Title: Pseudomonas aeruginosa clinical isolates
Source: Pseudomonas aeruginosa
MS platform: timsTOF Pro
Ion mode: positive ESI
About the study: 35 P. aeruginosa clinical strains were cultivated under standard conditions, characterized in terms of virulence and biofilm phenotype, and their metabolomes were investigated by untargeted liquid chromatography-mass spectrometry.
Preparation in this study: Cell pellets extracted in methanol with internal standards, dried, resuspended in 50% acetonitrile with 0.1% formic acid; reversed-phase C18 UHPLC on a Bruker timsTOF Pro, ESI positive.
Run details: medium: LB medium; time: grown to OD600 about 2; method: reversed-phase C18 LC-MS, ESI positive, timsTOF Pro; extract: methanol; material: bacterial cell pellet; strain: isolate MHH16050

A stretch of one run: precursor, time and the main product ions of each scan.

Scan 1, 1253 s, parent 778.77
65.68   784
91.46   10000
95.53   601
156.95   1102
158.95   1870
162.02   1002
164.94   1119
176.89   635
178.89   1052
184.85   801
194.83   5762
200.77   584
218.69   551
224.70   601
224.87   534
226.71   9653
228.71   918
286.74   735
292.74   1786
331.18   568
361.07   651
363.09   1870
431.63   568
431.72   651
433.75   518
502.05   518
521.42   518
726.45   784

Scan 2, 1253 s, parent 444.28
108.30   778
164.88   815
172.03   1222
181.05   1148
217.96   1148
226.71   1407
260.88   1482
282.90   593
375.59   889
404.82   889
412.81   1000
442.36   630
444.28   10000
444.39   926

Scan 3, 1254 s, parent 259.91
71.74   856
91.45   810
91.53   880
93.52   671
104.42   648
118.32   1111
128.23   695
128.25   718
129.23   648
130.23   1782
133.20   926
140.15   602
142.15   926
146.12   7939
147.12   3911
160.02   810
160.06   741
161.02   764
171.99   1366
174.97   5024
187.92   1227
187.93   509
188.92   1528
199.92   764
259.91   10000

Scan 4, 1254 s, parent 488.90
65.68   654
79.64   673
81.52   2206
81.58   710
91.46   1552
101.46   580
149.06   523
156.95   3289
158.95   2019
162.02   505
163.09   673
174.94   392
193.94   449
208.90   580
214.69   561
216.69   1776
224.70   1981
226.71   1140
232.86   449
238.89   785
265.94   392
268.95   542
284.70   617
292.74   411
358.39   467
488.65   411
488.90   10000

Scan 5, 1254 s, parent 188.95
57.84   589
67.74   277
80.63   277
83.63   398
89.54   502
91.53   251
97.53   294
107.43   303
115.34   381
116.32   995
118.32   649
119.32   320
125.30   303
127.24   468
128.24   225
129.24   268
132.12   251
143.15   407
144.15   511
155.07   294
168.01   242
169.01   571
170.01   217
171.02   2693
172.01   364
173.00   225
188.83   312
188.95   10000

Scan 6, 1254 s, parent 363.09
91.46   10000
156.95   324
158.95   2355
226.70   1263
363.42   470

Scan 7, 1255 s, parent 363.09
65.69   726
79.56   424
91.46   10000
92.85   259
105.35   294
107.41   268
156.95   242
157.08   259
158.95   2690
182.47   406
190.00   242
226.71   1556
304.98   242
361.31   294
363.45   208

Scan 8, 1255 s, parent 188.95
55.85   337
77.64   374
79.64   187
83.63   202
89.53   277
90.54   224
91.53   352
97.53   292
102.43   277
104.42   150
115.33   807
117.32   396
117.33   277
118.32   1967
122.19   179
130.16   426
132.12   224
142.21   194
143.16   307
154.08   157
156.11   344
168.00   209
169.01   598
171.02   2664
171.04   157
172.01   307
188.95   10000
189.22   314

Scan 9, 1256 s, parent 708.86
57.84   425
65.68   358
91.46   4900
92.45   345
123.13   491
129.13   412
156.95   916
156.98   385
158.95   1381
162.91   531
183.94   624
224.70   743
226.71   10000
227.70   345
234.62   464
261.91   372
292.74   929
294.75   1367
312.79   372
343.16   358
363.09   717
380.55   345
429.68   1115
431.72   385
507.79   464
706.39   385
706.61   584
708.68   451

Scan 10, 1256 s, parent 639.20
65.68   544
91.46   7339
156.96   706
158.95   5425
159.94   706
174.04   867
177.92   827
184.75   585
189.92   726
205.86   685
216.68   685
224.70   928
226.71   10000
233.77   746
292.74   907
312.76   585
363.09   2218
364.10   968
431.71   746
497.04   605
498.08   564
602.89   585
620.25   585
637.43   1230
638.85   766
638.94   2137
639.40   766
639.47   605

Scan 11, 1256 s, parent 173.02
51.84   172
55.84   329
59.81   167
67.74   371
77.64   282
80.62   157
91.38   204
91.53   366
93.53   146
103.43   329
106.42   141
109.43   1050
115.33   240
116.32   172
117.32   272
131.22   209
144.14   564
144.15   125
145.16   146
155.12   251
157.08   110
159.06   188
169.02   178
173.00   89
173.02   10000

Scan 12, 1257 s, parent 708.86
73.68   363
89.56   262
91.46   4128
156.95   969
158.93   273
158.95   1251
163.98   353
172.05   333
213.80   363
224.70   878
226.71   10000
227.70   363
227.93   313
284.67   273
284.94   313
285.86   333
292.66   283
292.74   273
294.75   918
295.83   313
363.10   595
386.54   303
431.72   444
521.16   313
543.86   343
568.90   363
662.88   444
708.68   403

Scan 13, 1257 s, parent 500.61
85.63   521
86.61   482
91.45   10000
92.45   704
121.25   378
156.95   469
158.95   3650
170.90   469
171.01   482
172.84   235
204.90   443
224.70   508
225.82   391
226.25   287
226.71   7158
245.96   235
246.87   378
247.89   300
263.93   235
275.02   208
381.31   430
458.48   352
471.63   430
499.03   600

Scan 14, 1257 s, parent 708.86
67.74   877
83.63   594
89.56   729
91.46   5591
93.44   535
109.31   475
133.23   401
156.95   1680
158.95   1902
162.91   357
211.92   357
226.71   10000
227.71   342
279.76   357
286.76   372
290.96   416
292.74   1412
328.16   401
354.00   446
363.10   2319
367.06   342
375.59   312
476.78   372
500.63   490
566.24   312
708.55   446
708.61   342
708.68   907

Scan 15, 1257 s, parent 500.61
63.71   269
91.46   10000
92.45   367
101.46   770
121.25   342
146.16   232
156.95   477
158.09   293
158.95   7261
159.95   379
176.95   611
193.95   244
197.94   538
203.88   330
209.83   355
216.97   391
224.70   550
226.70   8242
262.88   257
294.87   379
334.23   367
429.20   416
483.85   403
498.95   391
499.04   685
499.09   220

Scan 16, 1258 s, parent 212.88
93.52   900
102.43   632
105.40   920
113.31   517
117.32   479
118.32   536
125.25   402
126.23   268
128.23   383
140.15   402
143.16   575
144.15   690
144.16   1149
155.07   977
156.95   824
169.01   7222
170.01   4980
171.01   517
171.04   421
194.93   364
197.90   3103
197.94   555
212.88   10000
212.91   613

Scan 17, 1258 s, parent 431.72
55.81   859
60.79   383
91.40   225
91.46   10000
92.05   211
93.44   370
101.46   1718
102.45   436
105.43   383
143.02   436
147.69   225
149.08   476
158.95   6304
226.71   5430
247.89   343
294.93   317
302.03   396
356.59   225
372.40   370
373.52   304
373.73   238
398.68   317
430.01   291
430.10   1387
432.07   330

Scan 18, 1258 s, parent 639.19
59.82   596
91.46   5220
92.45   379
146.16   336
156.95   1007
158.95   1744
161.09   303
175.96   368
193.95   336
216.69   271
224.70   444
226.71   10000
227.70   639
241.93   422
242.68   347
268.97   314
292.74   899
293.74   325
293.75   282
295.76   314
417.89   401
475.57   347
484.76   314
499.01   368
636.86   357
636.88   433
637.42   585
638.95   271

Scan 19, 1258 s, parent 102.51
57.83   461
58.83   3071
59.82   8262
60.81   921
72.73   266
73.72   543
74.72   3328
75.72   410
102.48   563
102.51   10000

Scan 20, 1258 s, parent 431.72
59.82   1512
65.68   308
73.71   490
81.52   574
83.50   462
91.46   7383
92.45   434
101.46   1261
156.95   336
157.95   784
158.95   10000
224.70   476
226.71   4707
226.97   280
233.87   364
235.81   406
314.06   308
316.01   266
359.88   504
360.36   210
372.43   280
430.10   3486
432.06   686

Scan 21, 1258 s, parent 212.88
102.43   308
125.24   285
125.26   605
129.22   403
142.16   451
144.16   854
145.14   546
153.06   225
155.05   273
155.06   261
168.01   308
169.01   4116
170.01   2419
171.01   724
173.01   581
197.90   1376
198.90   629
212.88   10000

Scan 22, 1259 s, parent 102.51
46.92   219
58.83   1450
59.82   5352
60.81   486
72.73   1092
74.72   4329
75.72   288
102.51   10000

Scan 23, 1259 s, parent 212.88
60.79   213
67.74   529
81.52   254
93.52   386
142.15   345
155.06   478
158.09   345
169.01   3149
170.01   3953
197.90   3760
198.90   478
212.88   10000
212.93   285

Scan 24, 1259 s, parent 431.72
59.82   1738
91.46   6211
101.47   444
102.46   209
107.43   392
133.22   327
156.95   209
157.09   340
157.95   457
158.95   10000
171.04   457
174.04   484
193.94   261
225.70   301
226.71   4431
227.72   392
260.91   405
353.30   261
369.44   314
417.88   235
430.11   2026
432.07   353

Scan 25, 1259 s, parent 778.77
67.74   1108
69.74   1552
81.51   1059
89.56   1108
91.46   6924
95.53   1035
156.95   3916
157.95   714
158.95   1896
175.97   690
184.75   714
194.83   6328
216.69   1478
224.69   739
226.71   10000
227.71   1281
228.71   813
242.63   1084
292.74   1207
302.72   690
363.09   1774
431.72   1133
461.51   813
488.78   764
498.58   813
512.20   887
536.62   862
778.56   862

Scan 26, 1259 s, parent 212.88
85.60   760
91.53   575
115.33   1664
116.32   595
118.32   411
140.15   637
141.15   616
142.15   739
143.16   452
144.14   1150
145.00   575
151.14   534
153.06   513
156.07   595
169.01   9321
170.01   4023
171.01   2053
197.90   3716
212.88   10000
212.92   534

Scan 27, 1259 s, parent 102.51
58.83   4592
59.82   8989
60.81   1674
72.72   923
73.23   322
73.72   773
74.73   1030
102.51   10000

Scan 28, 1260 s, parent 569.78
65.68   442
69.71   320
91.46   4685
92.46   301
101.46   385
130.24   254
131.23   310
149.17   292
156.14   216
156.95   800
158.95   2710
166.06   423
184.76   339
189.00   263
212.92   235
223.93   226
224.70   395
226.68   207
226.71   10000
286.04   310
292.74   630
325.21   310
340.21   245
362.11   367
387.75   292
510.34   461
569.43   235
569.45   385

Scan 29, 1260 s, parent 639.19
81.59   699
81.60   699
89.56   901
91.46   8218
156.95   1893
158.94   1158
158.95   3108
162.90   681
163.00   643
193.95   625
219.83   681
224.69   901
226.70   10000
227.71   1710
242.89   570
254.72   551
258.61   882
263.93   846
276.70   662
292.74   2554
294.76   1066
304.95   607
395.68   588
431.71   625
495.02   625
577.57   588
638.85   717
638.94   882

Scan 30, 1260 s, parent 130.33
46.93   1884
47.33   371
51.85   1247
74.72   770
84.58   690
86.62   2494
88.62   10000
89.61   743
130.23   637
130.33   7695
